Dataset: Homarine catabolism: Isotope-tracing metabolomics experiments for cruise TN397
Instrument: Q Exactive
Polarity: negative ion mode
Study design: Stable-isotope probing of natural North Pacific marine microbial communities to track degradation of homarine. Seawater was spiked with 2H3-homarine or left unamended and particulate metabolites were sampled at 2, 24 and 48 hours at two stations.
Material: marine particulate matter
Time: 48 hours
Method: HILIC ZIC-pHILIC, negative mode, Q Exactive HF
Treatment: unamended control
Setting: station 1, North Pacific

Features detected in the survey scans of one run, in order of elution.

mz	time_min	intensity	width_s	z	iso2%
74.024	13.46	3.4e5	140	-	-
125.035	13.46	3.0e5	51	-	-
113.035	13.46	2.1e5	98	-	-
61.027	13.46	9.8e4	40	-	-
122.071	13.46	7.8e4	37	-	-
115.050	13.46	7.1e4	40	-	-
141.030	13.46	6.5e4	42	-	-
143.070	13.46	4.5e4	20	-	-
153.041	13.46	4.3e4	13	-	-
185.949	13.46	4.1e4	6	-	-
149.054	13.48	8.5e4	9	-	-
125.054	13.48	5.0e4	10	-	-
93.000	13.48	4.5e4	14	-	-
103.003	13.49	3.4e5	10	-	-
76.990	13.49	2.7e5	82	-	-
214.080	13.49	8.3e4	46	-	-
150.959	13.49	4.3e4	16	-	-
172.051	13.51	7.2e4	34	-	-
165.041	13.51	6.3e4	38	-	-
61.017	13.55	4.1e5	6	-	-
162.030	13.55	5.6e4	12	-	-
134.981	13.57	1.3e5	70	-	-
97.003	13.58	7.7e4	83	-	-
93.020	13.58	7.4e4	32	-	-
139.062	13.58	4.4e4	10	-	-
117.020	13.60	1.4e5	5	-	-
83.993	13.60	6.5e4	24	-	-
137.071	13.62	5.7e4	24	-	-
149.082	13.63	5.2e4	11	-	-
123.038	13.63	4.5e4	9	-	-
137.035	13.65	2.1e5	43	-	-
61.027	13.65	1.1e5	31	-	-
131.043	13.65	6.7e4	32	-	-
118.004	13.65	6.7e4	11	-	-
237.124	13.65	4.9e4	17	-	-
218.104	13.65	4.9e4	6	-	-
255.100	13.65	4.7e4	11	-	-
197.083	13.65	4.5e4	6	-	-
138.019	13.66	8.3e4	35	-	-
92.013	13.66	6.5e4	18	-	-
82.048	13.66	5.5e4	28	-	-
158.956	13.66	5.2e4	17	-	-
199.062	13.66	5.0e4	19	-	-
72.992	13.68	1.3e5	38	-	-
211.073	13.68	7.0e4	24	-	-
176.046	13.68	6.8e4	37	-	-
205.159	13.68	6.1e4	24	-	-
112.050	13.68	5.8e4	18	-	-
242.105	13.68	5.0e4	13	-	-
155.045	13.68	4.7e4	14	-	-
185.046	13.68	4.4e4	5	-	-
126.019	13.68	4.3e4	6	-	-
65.997	13.69	4.7e5	40	-	-
84.019	13.69	2.5e5	30	-	-
94.029	13.69	2.0e5	60	-	-
127.050	13.69	1.9e5	12	-	-
80.024	13.69	1.1e5	12	-	-
100.003	13.69	8.6e4	26	-	-
177.041	13.69	6.4e4	11	-	-
172.070	13.69	6.1e4	11	-	-
153.030	13.69	4.6e4	10	-	-
126.066	13.69	4.4e4	6	-	-
61.002	13.71	1.5e5	9	-	-
141.001	13.71	9.4e4	20	-	-
182.046	13.71	5.9e4	10	-	-
149.035	13.71	5.7e4	13	-	-
86.024	13.74	4.8e5	63	-	-
76.990	13.74	3.1e5	50	-	-
241.084	13.75	6.4e4	9	-	-
112.014	13.75	6.3e4	14	-	-
164.057	13.75	5.5e4	10	-	-
61.043	13.75	5.5e4	16	-	-
127.014	13.75	4.3e4	17	-	-
210.059	13.77	1.2e5	30	-	-
214.080	13.77	7.2e4	19	-	-
107.037	13.78	1.0e5	36	-	-
109.051	13.78	6.0e4	29	-	-
119.043	13.78	4.5e4	7	-	-
289.033	13.80	5.8e4	21	-	-
150.959	13.80	5.4e4	11	-	-
148.961	13.82	2.2e5	114	-	-
213.089	13.82	8.7e4	21	-	-
237.124	13.82	6.4e4	13	-	-
132.039	13.82	5.5e4	10	-	-
175.024	13.82	5.5e4	16	-	-
118.004	13.82	5.4e4	13	-	-
217.073	13.82	5.1e4	10	-	-
157.011	13.83	6.5e4	37	-	-
160.070	13.83	4.3e4	10	-	-
135.038	13.83	4.2e4	5	-	-
95.060	13.85	8.8e4	48	-	-
230.105	13.85	6.3e4	27	-	-
158.035	13.85	6.2e4	22	-	-
168.041	13.85	4.8e4	14	-	-
237.089	13.85	4.1e4	20	-	-
89.013	13.86	2.1e5	31	-	-
99.055	13.86	5.2e4	10	-	-
137.071	13.86	5.0e4	12	-	-
153.030	13.86	4.8e4	19	-	-
255.100	13.86	4.8e4	11	-	-
112.059	13.86	4.3e4	7	-	-
149.035	13.89	5.9e4	6	-	-
229.084	13.89	5.0e4	26	-	-
103.039	13.89	5.0e4	30	-	-
215.074	13.92	1.1e5	60	-	-
203.057	13.92	4.2e4	10	-	-
256.946	13.95	4.2e4	14	-	-
214.080	13.98	9.5e4	16	-	-
83.993	13.98	5.1e4	20	-	-
172.976	14.00	9.0e4	34	-	-
99.055	14.00	4.9e4	19	-	-
61.027	14.02	1.2e5	14	-	-
177.041	14.03	4.9e4	16	-	-
149.962	14.05	4.7e4	15	-	-
132.983	14.06	4.3e5	115	-	-
140.965	14.06	1.2e5	75	-	-
206.952	14.06	1.1e5	85	-	-
80.011	14.06	5.5e4	23	-	-
205.159	14.06	5.2e4	38	-	-
113.023	14.06	5.2e4	6	-	-
156.942	14.06	5.1e4	44	-	-
160.953	14.06	4.4e4	8	-	-
188.094	14.08	5.8e4	14	-	-
168.077	14.08	4.1e4	6	-	-
61.036	14.09	8.2e4	11	-	-
125.071	14.09	5.1e4	40	-	-
213.089	14.11	6.0e4	6	-	-
171.138	14.12	4.6e4	4	-	-
61.017	14.15	4.9e5	5	-	-
61.004	14.17	8.0e4	16	-	-
162.030	14.17	5.8e4	8	-	-
214.080	14.19	8.7e4	28	-	-
61.001	14.20	1.5e5	10	-	-
200.986	14.20	8.2e4	10	-	-
158.035	14.20	5.6e4	18	-	-
96.044	14.20	4.1e4	32	-	-
80.024	14.22	5.7e4	8	-	-
243.100	14.22	5.3e4	9	-	-
172.051	14.22	5.3e4	13	-	-
137.071	14.22	4.7e4	14	-	-
92.013	14.23	4.7e4	6	-	-
107.024	14.25	4.1e5	9	-	-
213.074	14.25	9.8e4	6	-	-
256.946	14.25	4.7e4	17	-	-
68.024	14.26	5.2e4	11	-	-
115.050	14.28	6.1e4	23	-	-
84.044	14.28	5.8e4	7	-	-
96.984	14.28	5.3e4	32	-	-
141.030	14.28	5.0e4	11	-	-
259.023	14.28	4.9e4	12	-	-
84.019	14.29	1.5e5	19	-	-
115.014	14.29	5.4e4	8	-	-
123.067	14.29	4.3e4	11	-	-
223.046	14.31	6.5e4	8	-	-
94.963	14.31	5.0e4	28	-	-
167.057	14.31	4.6e4	6	-	-
229.084	14.31	4.4e4	6	-	-
228.070	14.32	5.3e4	53	-	-
61.969	14.32	4.9e4	6	-	-
150.959	14.32	4.7e4	6	-	-
98.973	14.32	4.1e4	12	-	-
118.004	14.34	5.9e4	11	-	-
124.040	14.34	5.7e4	22	-	-
75.993	14.37	2.5e5	137	-	-
190.974	14.37	1.6e5	73	-	-
191.975	14.37	6.2e4	45	-	-
117.018	14.39	1.3e5	15	-	-
84.044	14.42	6.8e4	5	-	-
144.056	14.48	1.3e5	6	-	-
118.941	14.52	3.7e5	4	-	-
226.054	14.52	2.8e5	214	-	-
101.060	14.52	2.4e5	215	-	-
69.008	14.58	3.9e5	7	-	-
67.029	14.58	3.1e5	5	-	-
100.959	14.61	4.7e5	17	-	-
226.886	14.61	3.4e5	8	-	-
84.008	14.63	4.2e5	25	-	-
122.035	14.67	5.3e5	20	-	-
95.024	14.69	4.3e5	12	-	-
163.062	14.72	4.4e5	10	-	-
121.051	14.72	4.3e5	14	-	-
61.115	14.74	4.9e5	31	-	-
88.003	14.74	3.7e5	29	-	-
96.870	14.75	4.0e5	7	-	-
69.008	14.77	3.6e5	18	-	-
98.023	14.77	2.8e5	27	-	-
110.035	14.80	4.9e5	18	-	-
232.874	14.84	3.4e5	17	-	-
218.893	14.86	3.6e5	13	-	-
171.067	14.86	3.2e5	7	-	-
89.023	14.88	2.5e5	10	-	-
61.027	14.89	2.2e5	14	-	-
143.107	14.91	1.9e5	6	-	-
117.018	14.92	2.2e5	12	-	-
118.941	14.96	4.5e5	24	-	-
115.039	14.96	2.1e5	21	-	-
115.075	15.00	2.8e5	67	-	-
130.040	15.02	4.8e5	8	-	-
90.009	15.02	4.7e5	6	-	-
159.067	15.02	3.6e5	5	-	-
